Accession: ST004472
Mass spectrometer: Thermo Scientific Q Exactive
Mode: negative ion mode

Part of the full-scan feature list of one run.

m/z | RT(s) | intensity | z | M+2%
390.143 | 544 | 4.4e5 | 1 | -
194.905 | 544 | 2.9e5 | - | -
202.991 | 544 | 2.1e5 | 1 | -
312.908 | 544 | 1.0e5 | - | -
93.034 | 544 | 8.4e4 | - | -
189.041 | 544 | 6.7e4 | - | -
89.051 | 544 | 6.3e4 | - | -
88.998 | 544 | 6.2e4 | - | -
332.915 | 544 | 5.3e4 | - | -
163.063 | 544 | 5.1e4 | - | -
314.905 | 544 | 5.0e4 | - | -
447.086 | 544 | 5.0e4 | - | -
220.146 | 544 | 5.0e4 | - | -
466.129 | 544 | 4.9e4 | - | -
312.982 | 544 | 4.8e4 | - | -
139.897 | 544 | 4.6e4 | - | -
131.071 | 544 | 4.6e4 | - | -
123.056 | 544 | 4.4e4 | - | -
100.933 | 544 | 4.2e4 | - | -
119.050 | 545 | 3.9e5 | 1 | -
118.066 | 545 | 3.4e5 | - | -
216.830 | 545 | 2.4e5 | - | -
72.009 | 545 | 1.7e5 | - | -
203.176 | 545 | 1.7e5 | - | -
340.033 | 545 | 1.6e5 | - | -
306.083 | 545 | 1.6e5 | - | -
334.152 | 545 | 1.5e5 | - | -
115.920 | 545 | 1.3e5 | - | -
190.025 | 545 | 1.2e5 | - | -
450.085 | 545 | 1.1e5 | - | -
323.064 | 545 | 1.1e5 | - | -
202.045 | 545 | 9.2e4 | - | -
330.918 | 545 | 8.6e4 | - | -
338.037 | 545 | 8.5e4 | - | -
348.139 | 545 | 8.3e4 | - | -
72.993 | 545 | 8.1e4 | - | -
284.095 | 545 | 7.1e4 | - | -
235.181 | 545 | 5.9e4 | - | -
125.855 | 545 | 4.9e4 | - | -
241.217 | 545 | 4.6e4 | - | -
406.108 | 545 | 4.5e4 | - | -
124.899 | 545 | 4.2e4 | - | -
165.007 | 546 | 3.3e5 | - | -
200.048 | 546 | 2.8e5 | - | -
302.106 | 546 | 2.2e5 | - | -
146.061 | 546 | 1.4e5 | - | -
166.983 | 546 | 1.4e5 | - | -
445.091 | 546 | 1.3e5 | - | -
148.040 | 546 | 1.3e5 | - | -
385.108 | 546 | 1.2e5 | - | -
262.048 | 546 | 1.1e5 | - | -
175.001 | 546 | 8.7e4 | - | -
403.074 | 546 | 8.1e4 | - | -
258.921 | 546 | 7.9e4 | - | -
442.084 | 546 | 7.4e4 | - | -
571.186 | 546 | 7.3e4 | - | -
138.860 | 546 | 7.2e4 | - | -
538.192 | 546 | 6.1e4 | - | -
342.028 | 546 | 6.0e4 | - | -
126.056 | 546 | 5.8e4 | - | -
452.083 | 546 | 5.6e4 | - | -
577.204 | 546 | 5.4e4 | - | -
425.123 | 546 | 5.2e4 | - | -
409.091 | 546 | 5.2e4 | - | -
261.059 | 546 | 5.1e4 | - | -
203.868 | 548 | 2.2e5 | - | -
205.867 | 548 | 1.6e5 | - | -
123.858 | 548 | 1.3e5 | - | -
147.101 | 548 | 1.1e5 | - | -
367.106 | 548 | 7.5e4 | - | -
236.879 | 548 | 6.6e4 | - | -
433.134 | 548 | 6.0e4 | - | -
117.034 | 548 | 4.6e4 | - | -
345.027 | 548 | 4.4e4 | - | -
159.066 | 548 | 4.2e4 | - | -
101.061 | 549 | 3.5e5 | - | -
204.064 | 549 | 2.7e5 | - | -
247.078 | 549 | 1.7e5 | - | -
225.795 | 549 | 1.7e5 | - | -
280.050 | 549 | 1.6e5 | - | -
249.049 | 549 | 1.5e5 | - | -
105.955 | 549 | 8.4e4 | - | -
532.175 | 549 | 8.3e4 | - | -
448.102 | 549 | 7.3e4 | - | -
298.016 | 549 | 7.3e4 | - | -
411.140 | 549 | 7.2e4 | - | -
391.125 | 549 | 7.0e4 | - | -
227.793 | 549 | 7.0e4 | - | -
145.050 | 549 | 5.7e4 | - | -
443.066 | 549 | 5.4e4 | - | -
125.097 | 549 | 5.4e4 | - | -
262.056 | 549 | 4.5e4 | - | -
78.918 | 549 | 4.5e4 | - | -
262.022 | 549 | 4.4e4 | - | -
138.019 | 551 | 3.5e5 | - | -
158.939 | 551 | 1.3e5 | - | -
248.054 | 551 | 1.3e5 | - | -
427.118 | 551 | 1.3e5 | - | -
238.877 | 551 | 5.8e4 | - | -
113.035 | 551 | 5.8e4 | - | -
160.935 | 551 | 5.0e4 | - | -
94.972 | 551 | 4.6e4 | - | -
267.094 | 552 | 4.1e5 | - | -
122.033 | 552 | 2.0e5 | - | -
112.985 | 552 | 1.4e5 | - | -
204.098 | 552 | 1.1e5 | - | -
125.944 | 552 | 8.3e4 | - | -
240.075 | 552 | 7.0e4 | - | -
207.077 | 552 | 6.7e4 | - | -
273.972 | 552 | 5.9e4 | - | -
378.214 | 552 | 5.2e4 | - | -
328.078 | 552 | 5.0e4 | - | -
187.107 | 552 | 4.0e4 | - | -
189.070 | 553 | 3.7e5 | - | -
201.124 | 553 | 1.6e5 | - | -
123.946 | 553 | 1.4e5 | - | -
190.051 | 553 | 8.1e4 | - | -
210.040 | 553 | 7.1e4 | - | -
219.007 | 553 | 5.9e4 | - | -
123.858 | 555 | 1.3e5 | - | -
256.006 | 555 | 1.1e5 | - | -
216.051 | 555 | 8.8e4 | - | -
140.964 | 555 | 8.1e4 | - | -
122.024 | 555 | 6.2e4 | - | -
88.040 | 556 | 2.1e5 | - | -
238.039 | 556 | 1.3e5 | - | -
286.067 | 558 | 7.3e4 | - | -
385.072 | 558 | 5.0e4 | - | -
318.028 | 559 | 2.0e5 | - | -
346.015 | 559 | 1.1e5 | - | -
217.835 | 559 | 8.0e4 | - | -
143.021 | 559 | 6.1e4 | - | -
218.139 | 559 | 5.4e4 | - | -
334.020 | 559 | 4.8e4 | - | -
362.053 | 559 | 4.3e4 | - | -
298.043 | 559 | 4.3e4 | - | -
171.957 | 559 | 4.1e4 | - | -
276.061 | 560 | 3.3e5 | 1 | 37
303.081 | 560 | 3.1e5 | - | -
300.106 | 560 | 2.7e5 | 1 | -
445.199 | 560 | 2.0e5 | - | -
240.085 | 560 | 9.9e4 | - | -
388.184 | 560 | 7.4e4 | - | -
392.068 | 560 | 5.5e4 | - | -
176.983 | 560 | 4.7e4 | - | -
400.054 | 560 | 4.6e4 | - | -
376.092 | 560 | 4.4e4 | - | -
437.504 | 560 | 4.4e4 | - | -
148.906 | 562 | 1.7e5 | - | -
459.195 | 562 | 9.3e4 | - | -
127.001 | 562 | 8.8e4 | - | -
405.164 | 562 | 6.0e4 | - | -
307.112 | 562 | 4.8e4 | - | -
181.009 | 562 | 4.7e4 | - | -
316.071 | 562 | 4.6e4 | - | -
382.109 | 562 | 4.2e4 | - | -
105.989 | 563 | 4.1e5 | - | -
123.945 | 563 | 1.0e5 | - | -
141.070 | 563 | 8.9e4 | - | -
123.988 | 563 | 4.8e4 | - | -
223.019 | 563 | 4.1e4 | - | -
221.104 | 565 | 7.6e4 | - | -
194.955 | 565 | 5.1e4 | - | -
99.046 | 565 | 4.1e4 | - | -
218.207 | 566 | 4.1e5 | - | -
181.073 | 566 | 3.1e5 | - | -
242.151 | 566 | 9.7e4 | - | -
150.001 | 566 | 6.6e4 | - | -
122.024 | 566 | 6.2e4 | - | -
219.077 | 567 | 1.7e5 | - | -
162.056 | 567 | 1.1e5 | - | -
252.083 | 567 | 1.0e5 | - | -
267.090 | 567 | 8.3e4 | - | -
284.267 | 567 | 7.0e4 | - | -
155.027 | 567 | 5.9e4 | - | -
214.083 | 567 | 5.4e4 | - | -
235.061 | 567 | 4.8e4 | - | -
242.078 | 569 | 1.3e5 | - | -
233.064 | 569 | 1.3e5 | - | -
244.099 | 569 | 1.2e5 | - | -
260.083 | 569 | 1.2e5 | - | -
130.116 | 569 | 9.9e4 | - | -
295.166 | 569 | 9.5e4 | - | -
137.035 | 569 | 8.1e4 | - | -
364.124 | 569 | 7.4e4 | - | -
171.830 | 569 | 7.0e4 | - | -
118.975 | 569 | 4.3e4 | - | -
219.100 | 570 | 3.2e5 | - | -
130.069 | 570 | 2.6e5 | - | -
317.148 | 570 | 1.8e5 | - | -
228.064 | 570 | 1.7e5 | - | -
120.016 | 570 | 1.6e5 | - | -
85.029 | 570 | 8.4e4 | - | -
221.110 | 570 | 6.7e4 | - | -
311.043 | 570 | 6.2e4 | - | -
157.077 | 570 | 5.9e4 | - | -
227.985 | 570 | 5.8e4 | - | -
283.264 | 572 | 3.0e5 | - | -
194.045 | 572 | 2.8e5 | - | -
382.116 | 572 | 1.9e5 | - | -
136.861 | 572 | 1.7e5 | - | -
377.122 | 572 | 1.6e5 | - | -
321.080 | 572 | 1.6e5 | - | -
227.074 | 572 | 1.5e5 | - | -
384.115 | 572 | 1.4e5 | - | -
409.147 | 572 | 1.2e5 | - | -
214.069 | 572 | 1.2e5 | - | -
96.977 | 572 | 1.2e5 | - | -
221.154 | 572 | 1.1e5 | - | -
371.179 | 572 | 8.8e4 | - | -
274.096 | 572 | 7.8e4 | - | -
191.034 | 572 | 7.6e4 | - | -
166.063 | 572 | 7.3e4 | - | -
218.828 | 572 | 7.1e4 | - | -
71.013 | 572 | 6.2e4 | - | -
303.119 | 572 | 5.5e4 | - | -
430.223 | 573 | 4.2e5 | 1 | -
115.040 | 573 | 4.1e5 | - | -
188.046 | 573 | 3.7e5 | - | -
167.836 | 573 | 3.7e5 | - | -
317.139 | 573 | 3.7e5 | 1 | -
191.040 | 573 | 3.3e5 | - | -
343.172 | 573 | 2.3e5 | 1 | 25
190.042 | 573 | 1.6e5 | - | -
299.137 | 573 | 1.4e5 | - | -
143.071 | 573 | 1.3e5 | - | -
219.007 | 573 | 9.6e4 | - | -
294.093 | 573 | 8.1e4 | - | -
175.001 | 573 | 8.0e4 | - | -
180.037 | 573 | 7.9e4 | - | -
304.052 | 573 | 7.8e4 | - | -
163.040 | 573 | 7.5e4 | - | -
159.066 | 573 | 7.4e4 | - | -
352.212 | 573 | 7.3e4 | - | -
512.225 | 573 | 7.3e4 | - | -
327.181 | 573 | 6.5e4 | - | -
198.954 | 573 | 6.4e4 | - | -
512.285 | 573 | 6.3e4 | - | -
183.069 | 573 | 6.2e4 | - | -
470.215 | 573 | 5.9e4 | - | -
127.076 | 573 | 5.5e4 | - | -
225.795 | 574 | 4.0e5 | 1 | 32
169.833 | 574 | 2.8e5 | - | -
170.079 | 574 | 2.7e5 | - | -
306.049 | 574 | 2.3e5 | - | -
222.021 | 574 | 1.4e5 | - | -
365.166 | 574 | 1.2e5 | - | -
219.019 | 574 | 1.1e5 | - | -
308.044 | 574 | 9.5e4 | - | -
100.004 | 574 | 8.9e4 | - | -
323.156 | 574 | 8.2e4 | - | -
266.029 | 574 | 7.9e4 | - | -
414.245 | 574 | 7.8e4 | - | -
436.240 | 574 | 7.1e4 | - | -
190.108 | 574 | 6.9e4 | - | -
216.830 | 576 | 2.9e5 | - | -
213.093 | 576 | 2.2e5 | - | -
113.061 | 576 | 2.0e5 | - | -
236.105 | 576 | 1.5e5 | - | -
171.832 | 576 | 1.3e5 | - | -
215.064 | 576 | 1.1e5 | - | -
264.032 | 576 | 1.0e5 | - | -
158.126 | 576 | 6.9e4 | - | -
335.105 | 576 | 6.6e4 | - | -
122.024 | 576 | 6.3e4 | - | -
74.023 | 576 | 5.8e4 | - | -
76.970 | 577 | 3.7e5 | - | -
399.142 | 577 | 8.1e4 | - | -
130.957 | 577 | 7.5e4 | - | -
448.195 | 577 | 5.3e4 | - | -
173.004 | 579 | 2.3e5 | - | -
95.980 | 579 | 1.5e5 | - | -
138.987 | 579 | 7.0e4 | - | -
220.146 | 579 | 5.1e4 | - | -
130.245 | 579 | 4.7e4 | - | -
227.004 | 579 | 4.6e4 | - | -
253.032 | 580 | 3.3e5 | - | -
148.906 | 580 | 2.1e5 | - | -
157.872 | 580 | 1.0e5 | - | -
441.152 | 580 | 9.4e4 | - | -
336.148 | 580 | 5.5e4 | - | -
346.035 | 580 | 4.2e4 | - | -
221.093 | 581 | 2.4e5 | - | -
130.104 | 581 | 2.1e5 | - | -
147.031 | 581 | 7.0e4 | - | -
226.013 | 581 | 6.3e4 | - | -
190.120 | 581 | 4.9e4 | - | -
162.019 | 581 | 4.5e4 | - | -
117.019 | 583 | 3.5e5 | - | -
159.869 | 584 | 4.0e4 | - | -
139.015 | 586 | 1.0e5 | - | -
123.946 | 586 | 8.7e4 | - | -
218.093 | 586 | 8.5e4 | - | -
155.947 | 586 | 4.1e4 | - | -
99.009 | 587 | 6.6e4 | - | -
213.015 | 587 | 5.3e4 | - | -
232.068 | 588 | 2.9e5 | - | -
232.979 | 588 | 1.2e5 | - | -
216.902 | 588 | 1.0e5 | - | -
87.020 | 588 | 1.0e5 | - | -
140.963 | 588 | 1.0e5 | - | -
127.001 | 588 | 7.2e4 | - | -
278.000 | 588 | 5.8e4 | - | -
250.981 | 588 | 4.9e4 | - | -
145.040 | 588 | 4.6e4 | - | -
193.910 | 590 | 4.5e4 | - | -
232.951 | 590 | 4.2e4 | - | -
157.098 | 591 | 4.2e5 | 1 | -
196.994 | 591 | 2.5e5 | - | -
235.072 | 591 | 1.7e5 | 1 | -
221.030 | 591 | 6.5e4 | - | -
125.945 | 591 | 6.5e4 | - | -
221.104 | 591 | 6.3e4 | - | -
139.087 | 591 | 6.1e4 | - | -
187.107 | 591 | 4.1e4 | - | -
135.971 | 593 | 2.8e5 | - | -
158.939 | 593 | 1.1e5 | - | -
141.070 | 593 | 1.0e5 | - | -
85.999 | 593 | 9.7e4 | - | -
152.035 | 593 | 7.5e4 | - | -
283.028 | 593 | 7.0e4 | - | -
189.041 | 593 | 6.7e4 | - | -
190.050 | 593 | 6.4e4 | - | -
166.014 | 593 | 6.3e4 | - | -
167.071 | 593 | 5.8e4 | - | -
223.020 | 593 | 5.5e4 | - | -
180.923 | 593 | 5.0e4 | - | -
154.947 | 594 | 3.7e5 | - | -
95.025 | 594 | 2.5e5 | - | -
116.972 | 594 | 2.5e5 | - | -
196.025 | 594 | 1.3e5 | - | -
217.104 | 594 | 1.2e5 | - | -
256.995 | 594 | 1.1e5 | - | -
124.984 | 594 | 1.1e5 | - | -
130.051 | 594 | 8.5e4 | - | -
236.992 | 594 | 7.9e4 | - | -
176.981 | 594 | 7.5e4 | - | -
194.955 | 594 | 7.0e4 | - | -
359.014 | 594 | 6.6e4 | - | -
214.083 | 594 | 5.6e4 | - | -
240.964 | 594 | 5.5e4 | - | -
95.010 | 594 | 4.8e4 | - | -
159.886 | 594 | 4.6e4 | - | -
105.038 | 596 | 1.3e5 | - | -
150.948 | 596 | 1.0e5 | - | -
143.021 | 596 | 6.8e4 | - | -
118.969 | 596 | 6.8e4 | - | -
173.957 | 596 | 6.8e4 | - | -
123.048 | 597 | 1.7e5 | - | -
200.023 | 597 | 1.1e5 | - | -
374.992 | 597 | 1.1e5 | - | -
165.022 | 597 | 6.9e4 | - | -
124.051 | 597 | 6.9e4 | - | -
105.979 | 597 | 6.8e4 | - | -
131.994 | 597 | 5.1e4 | - | -
123.020 | 597 | 5.1e4 | - | -
224.165 | 598 | 4.5e5 | 1 | -
116.035 | 598 | 4.2e5 | - | -
74.024 | 598 | 1.1e5 | - | -
216.900 | 598 | 1.1e5 | - | -
114.019 | 598 | 1.0e5 | - | -
174.056 | 598 | 7.5e4 | - | -
166.051 | 598 | 7.4e4 | - | -
112.040 | 598 | 6.6e4 | - | -
118.975 | 598 | 4.1e4 | - | -
254.143 | 600 | 8.4e4 | - | -
294.093 | 600 | 6.1e4 | - | -
169.070 | 600 | 5.3e4 | - | -
128.045 | 600 | 4.3e4 | - | -
73.029 | 601 | 4.2e5 | - | -
286.088 | 601 | 2.1e5 | - | -
215.065 | 601 | 1.6e5 | - | -
370.079 | 601 | 1.3e5 | - | -
151.040 | 601 | 9.2e4 | - | -
304.052 | 601 | 8.7e4 | - | -
115.939 | 601 | 6.7e4 | - | -
423.286 | 601 | 5.9e4 | - | -
110.036 | 601 | 5.8e4 | - | -
425.175 | 601 | 5.0e4 | - | -
251.161 | 601 | 4.8e4 | - | -
291.051 | 601 | 4.6e4 | - | -
226.183 | 601 | 4.2e4 | - | -
336.148 | 603 | 2.6e5 | - | -
233.056 | 603 | 2.1e5 | - | -
77.015 | 603 | 1.6e5 | - | -
150.056 | 603 | 1.5e5 | - | -
441.152 | 603 | 1.2e5 | - | -
228.064 | 603 | 1.2e5 | - | -
136.040 | 603 | 9.6e4 | - | -
512.225 | 603 | 8.7e4 | - | -
354.102 | 603 | 7.9e4 | - | -
215.014 | 603 | 7.5e4 | - | -
304.024 | 603 | 5.9e4 | - | -
171.830 | 603 | 5.7e4 | - | -
588.212 | 603 | 5.5e4 | - | -
197.048 | 603 | 4.4e4 | - | -
125.097 | 603 | 4.3e4 | - | -
430.223 | 604 | 4.3e5 | 1 | -
317.139 | 604 | 4.3e5 | 1 | -
343.172 | 604 | 4.1e5 | 1 | 17
